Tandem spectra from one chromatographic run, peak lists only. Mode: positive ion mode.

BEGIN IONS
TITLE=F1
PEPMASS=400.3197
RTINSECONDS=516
167.997 336
193.099 451
215.088 358
216.094 540
229.096 278
231.118 701
260.017 358
383.226 384
398.248 999
398.371 351
END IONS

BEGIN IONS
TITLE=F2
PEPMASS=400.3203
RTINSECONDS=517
167.995 910
215.089 515
217.098 713
231.116 876
260.019 861
261.020 474
323.197 451
337.221 419
398.248 999
398.375 745
END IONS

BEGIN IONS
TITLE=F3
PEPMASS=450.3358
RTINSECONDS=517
167.993 999
168.994 363
183.118 377
193.103 354
197.132 512
232.026 407
239.183 292
295.202 517
430.167 452
431.167 451
END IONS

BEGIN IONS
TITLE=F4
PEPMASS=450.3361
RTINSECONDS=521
167.994 999
193.101 826
199.149 882
215.141 505
221.075 304
257.190 658
432.182 793
433.186 369
448.384 285
450.330 269
END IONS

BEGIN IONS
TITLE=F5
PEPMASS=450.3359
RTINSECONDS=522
167.994 795
199.148 539
215.143 182
221.073 157
232.027 174
239.084 279
257.189 394
430.168 296
432.180 999
433.178 211
END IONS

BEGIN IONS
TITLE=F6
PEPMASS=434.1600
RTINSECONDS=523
167.994 69
253.158 91
260.019 302
316.082 452
317.085 92
378.098 999
379.100 252
380.095 93
418.164 133
434.160 554
END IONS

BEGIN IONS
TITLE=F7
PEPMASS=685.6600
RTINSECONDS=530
242.248 259
310.313 59
324.326 999
325.329 210
362.340 723
363.345 181
375.271 78
377.287 283
378.286 53
379.304 333
END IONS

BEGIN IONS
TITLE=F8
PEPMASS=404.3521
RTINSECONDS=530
185.136 741
189.161 707
209.133 836
235.140 701
236.055 999
321.174 746
334.303 780
386.331 802
402.302 948
402.341 819
END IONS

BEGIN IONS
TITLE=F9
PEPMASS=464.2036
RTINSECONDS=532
232.022 25
235.153 52
268.077 78
310.310 24
346.126 240
347.128 86
386.157 264
387.162 70
444.175 29
464.203 999
END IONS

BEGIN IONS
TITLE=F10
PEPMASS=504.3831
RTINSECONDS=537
183.116 301
193.101 485
199.149 474
215.141 249
251.046 999
257.020 252
257.196 676
424.018 280
501.318 273
504.388 799
END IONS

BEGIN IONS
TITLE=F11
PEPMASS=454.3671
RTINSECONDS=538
195.119 482
199.151 448
215.142 470
257.192 944
289.180 658
291.200 999
434.191 660
451.324 619
452.421 457
454.371 979
END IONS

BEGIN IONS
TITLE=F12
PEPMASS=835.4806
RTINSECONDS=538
310.307 6
575.502 10
576.518 7
642.358 8
663.335 10
777.499 7
815.502 5
835.480 999
END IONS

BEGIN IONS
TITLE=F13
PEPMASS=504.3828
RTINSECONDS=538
183.117 168
191.148 188
193.103 348
215.143 223
239.176 172
251.047 999
257.022 269
257.193 347
339.101 215
504.384 308
END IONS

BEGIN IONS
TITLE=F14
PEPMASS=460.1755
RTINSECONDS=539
189.127 270
237.128 999
238.131 164
300.049 40
356.109 38
377.322 66
404.113 497
405.117 136
406.110 35
460.177 96
END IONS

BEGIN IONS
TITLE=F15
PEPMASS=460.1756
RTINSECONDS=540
189.127 377
190.131 60
237.127 999
238.131 210
348.052 55
377.320 55
378.320 48
404.114 594
405.116 143
460.176 144
END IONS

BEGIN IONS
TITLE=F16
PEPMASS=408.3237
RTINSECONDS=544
177.163 25
189.130 189
237.130 20
310.311 393
311.314 132
326.154 21
330.180 34
356.115 165
406.321 77
408.322 999
END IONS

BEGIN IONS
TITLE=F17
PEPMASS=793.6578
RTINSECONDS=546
338.341 138
386.340 122
387.351 60
408.324 999
409.327 303
426.333 289
427.338 65
453.318 60
455.334 81
791.488 140
END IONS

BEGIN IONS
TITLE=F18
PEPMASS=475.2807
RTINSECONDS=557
167.993 36
184.170 44
212.206 42
283.258 45
308.295 999
309.295 204
310.297 44
360.173 58
362.225 47
364.360 81
END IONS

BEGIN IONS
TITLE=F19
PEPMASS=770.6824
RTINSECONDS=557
364.356 104
386.339 99
403.301 157
404.307 85
405.317 999
406.323 280
407.333 950
408.337 274
409.348 141
410.340 113
END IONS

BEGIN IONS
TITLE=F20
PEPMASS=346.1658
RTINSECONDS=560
167.993 746
169.991 93
179.992 102
200.049 89
208.026 999
209.029 220
210.017 170
234.041 435
235.040 101
346.164 657
END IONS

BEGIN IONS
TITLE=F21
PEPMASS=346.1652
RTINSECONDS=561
167.994 781
168.995 74
169.992 107
200.055 72
208.025 999
209.030 119
210.026 63
234.038 387
248.059 142
346.166 321
END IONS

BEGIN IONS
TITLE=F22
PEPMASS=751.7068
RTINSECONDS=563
364.357 436
365.362 121
386.340 157
387.342 51
388.357 999
389.359 248
390.371 193
391.374 33
441.318 38
748.573 37
END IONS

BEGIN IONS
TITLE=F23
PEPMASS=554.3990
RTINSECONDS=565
193.101 874
207.115 573
215.139 370
225.122 867
257.192 999
258.191 252
291.207 275
355.252 274
389.172 321
441.405 306
END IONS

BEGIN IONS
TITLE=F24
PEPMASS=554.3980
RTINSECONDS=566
183.119 312
193.100 999
197.128 417
207.116 315
209.094 302
215.147 532
225.126 333
257.190 739
355.252 282
554.394 558
END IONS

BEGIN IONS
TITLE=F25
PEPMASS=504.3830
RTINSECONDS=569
251.046 999
306.278 248
334.312 310
336.323 208
337.327 187
341.217 155
377.188 270
380.382 175
381.330 199
502.506 207
END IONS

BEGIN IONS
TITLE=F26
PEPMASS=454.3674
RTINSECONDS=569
167.993 492
195.120 361
224.196 469
267.208 384
338.341 590
451.339 999
451.406 323
452.304 548
452.340 711
452.424 849
END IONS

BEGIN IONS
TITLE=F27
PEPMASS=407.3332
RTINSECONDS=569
183.120 35
201.161 56
203.181 69
233.229 52
267.180 34
357.352 87
359.362 48
389.319 40
405.321 237
407.332 999
END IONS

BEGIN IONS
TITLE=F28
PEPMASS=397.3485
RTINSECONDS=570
189.130 89
203.145 68
205.202 81
219.209 90
227.147 63
338.341 151
345.347 136
379.318 62
395.331 999
397.348 635
END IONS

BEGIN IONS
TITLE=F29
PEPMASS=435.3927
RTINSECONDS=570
194.194 295
228.233 475
229.237 315
264.266 681
308.291 823
309.301 398
310.310 693
353.313 295
432.336 361
433.351 999
END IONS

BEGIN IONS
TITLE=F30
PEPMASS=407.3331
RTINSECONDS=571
191.175 52
205.199 44
217.193 82
219.211 52
239.177 58
257.231 36
355.333 116
357.347 93
405.316 410
407.333 999
END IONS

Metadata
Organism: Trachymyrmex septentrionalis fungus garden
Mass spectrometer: maXis
Study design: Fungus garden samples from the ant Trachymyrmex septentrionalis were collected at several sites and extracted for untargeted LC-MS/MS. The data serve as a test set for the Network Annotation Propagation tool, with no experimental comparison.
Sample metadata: material: fungus garden; extract: dichloromethane/methanol; method: C18 reversed phase, ESI, maXis Q-TOF
Title: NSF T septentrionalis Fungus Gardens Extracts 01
